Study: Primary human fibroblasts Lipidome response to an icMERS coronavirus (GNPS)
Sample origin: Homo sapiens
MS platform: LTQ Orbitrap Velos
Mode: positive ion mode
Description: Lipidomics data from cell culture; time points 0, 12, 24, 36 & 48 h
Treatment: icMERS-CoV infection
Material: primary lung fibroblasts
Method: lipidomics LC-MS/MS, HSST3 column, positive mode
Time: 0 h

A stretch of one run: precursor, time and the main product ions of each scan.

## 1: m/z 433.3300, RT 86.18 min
85.0699 (11), 99.0811 (4), 127.1600 (25), 141.0905 (29), 149.0535 (6), 208.9821 (10), 210.9313 (12), 275.0933 (62), 289.2115 (40), 293.2271 (6), 306.9739 (10), 319.0595 (10), 320.0476 (4), 321.0024 (100), 322.0003 (7), 322.9298 (73), 324.0496 (7), 343.0888 (4), 345.1542 (11), 373.2647 (9), 389.4082 (4), 397.4101 (4), 398.4688 (3), 415.4682 (39), 416.3994 (23)

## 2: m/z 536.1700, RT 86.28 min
149.0446 (39), 167.0551 (13), 221.0837 (10), 223.0630 (10), 239.0944 (6), 281.0506 (56), 299.0612 (100), 320.9189 (5), 341.0171 (7), 344.9756 (14), 359.0278 (15), 415.0356 (56), 417.8564 (13), 451.8619 (3), 476.8692 (30), 503.1065 (10)

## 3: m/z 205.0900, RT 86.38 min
69.1007 (12), 109.1179 (47), 121.1603 (13), 123.0634 (7), 145.0366 (20), 146.9792 (27), 149.0210 (71), 150.1901 (3), 161.1165 (13), 163.0657 (19), 163.9783 (43), 168.9990 (7), 171.1777 (11), 187.1191 (100), 188.1464 (23)

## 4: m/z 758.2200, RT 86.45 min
149.0443 (43), 167.0548 (15), 184.0726 (100), 221.0832 (23), 225.0420 (20), 239.0939 (14), 281.0501 (35), 285.0083 (11), 299.0607 (63), 341.0160 (21), 344.9746 (12), 355.0685 (22), 359.0273 (47), 415.0352 (28), 429.0861 (6)

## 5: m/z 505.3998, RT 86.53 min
209.1962 (4), 223.1934 (4), 281.1514 (5), 282.1112 (6), 283.0792 (10), 359.2353 (4), 393.1556 (5), 403.4150 (6), 417.3614 (14), 420.3078 (5), 421.3363 (5), 429.4684 (4), 431.3156 (11), 443.5246 (8), 445.4926 (24), 447.4930 (19), 449.4282 (6), 459.5161 (5), 460.3002 (6), 461.4705 (4), 469.4374 (10), 470.5133 (4), 471.5047 (4), 487.4976 (100), 488.4092 (20), 489.2695 (5), 496.8005 (18), 497.5481 (7)

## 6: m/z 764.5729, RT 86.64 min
299.2142 (6), 345.2090 (8), 497.5032 (7), 506.4839 (6), 507.2847 (10), 561.5381 (10), 579.5831 (10), 588.7648 (6), 618.9590 (6), 620.3738 (6), 621.4847 (8), 623.6304 (26), 634.6078 (8), 646.5468 (8), 660.1052 (6), 661.5590 (8), 662.8224 (8), 676.6335 (8), 679.4341 (28), 704.7097 (36), 705.5858 (21), 706.7339 (15), 728.7563 (10), 729.6742 (13), 730.6609 (7), 746.7603 (100), 747.6759 (35), 756.2751 (6)

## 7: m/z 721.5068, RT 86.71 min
387.1565 (6), 419.4807 (8), 469.2851 (8), 489.4633 (7), 495.4356 (8), 521.8330 (8), 523.6421 (9), 529.3550 (9), 551.4059 (7), 585.6838 (8), 595.4454 (26), 604.9411 (7), 606.6133 (7), 617.2973 (12), 619.9206 (9), 623.5205 (12), 632.8221 (6), 642.5553 (7), 647.2773 (9), 661.4521 (37), 662.2789 (20), 663.5636 (25), 677.5176 (12), 678.5505 (7), 685.6829 (15), 686.6061 (11), 703.4872 (100), 704.6134 (65)

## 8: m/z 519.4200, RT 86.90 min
179.1633 (7), 249.1330 (5), 255.1892 (10), 281.1389 (17), 309.3115 (6), 323.2928 (6), 327.2833 (6), 369.3054 (8), 387.3283 (12), 391.2705 (6), 407.3569 (6), 417.3210 (7), 431.3933 (5), 434.4290 (8), 443.4025 (9), 445.2864 (13), 457.3218 (10), 459.3998 (25), 460.3949 (11), 461.4088 (20), 483.4855 (7), 484.4865 (8), 487.4817 (8), 501.4447 (100), 502.3454 (20), 503.1996 (20), 504.2172 (5), 510.7829 (12)

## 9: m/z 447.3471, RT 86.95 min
85.0948 (14), 99.0855 (12), 141.0755 (64), 148.9638 (5), 289.1676 (100), 307.1866 (30), 431.1306 (12)

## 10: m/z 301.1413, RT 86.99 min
129.1413 (6), 133.0456 (5), 139.1320 (25), 155.1428 (22), 163.1471 (5), 167.1402 (4), 173.1747 (4), 179.2050 (35), 184.1654 (10), 187.1569 (8), 195.2039 (20), 200.0979 (4), 211.1753 (13), 213.1720 (8), 214.1295 (8), 215.2619 (9), 237.1761 (13), 240.2169 (52), 241.0142 (26), 243.2104 (8), 247.1902 (10), 253.0984 (15), 259.1322 (13), 268.1666 (11), 273.3061 (11), 283.2480 (100), 284.2176 (57), 286.2938 (5)

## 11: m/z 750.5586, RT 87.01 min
364.3857 (18), 387.0475 (19), 390.3412 (11), 444.3427 (5), 508.5960 (6), 515.5234 (5), 519.0815 (6), 546.6478 (5), 557.7538 (5), 606.5852 (8), 626.6574 (17), 630.8427 (8), 634.6807 (6), 646.8059 (8), 663.6298 (10), 665.8533 (5), 676.6593 (7), 690.7100 (16), 691.6620 (15), 692.5519 (5), 704.5021 (6), 706.2277 (6), 714.8611 (6), 715.6920 (10), 718.7147 (9), 732.6547 (100), 733.7271 (33), 734.5270 (6)

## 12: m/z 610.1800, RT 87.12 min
149.0444 (17), 167.0549 (5), 221.0836 (24), 239.0941 (16), 281.0503 (11), 285.0088 (27), 296.3304 (5), 297.3339 (6), 299.0610 (22), 344.9747 (5), 352.3925 (4), 353.3960 (6), 355.0688 (100), 400.9835 (10), 415.0351 (10), 418.9943 (8), 591.6612 (9)
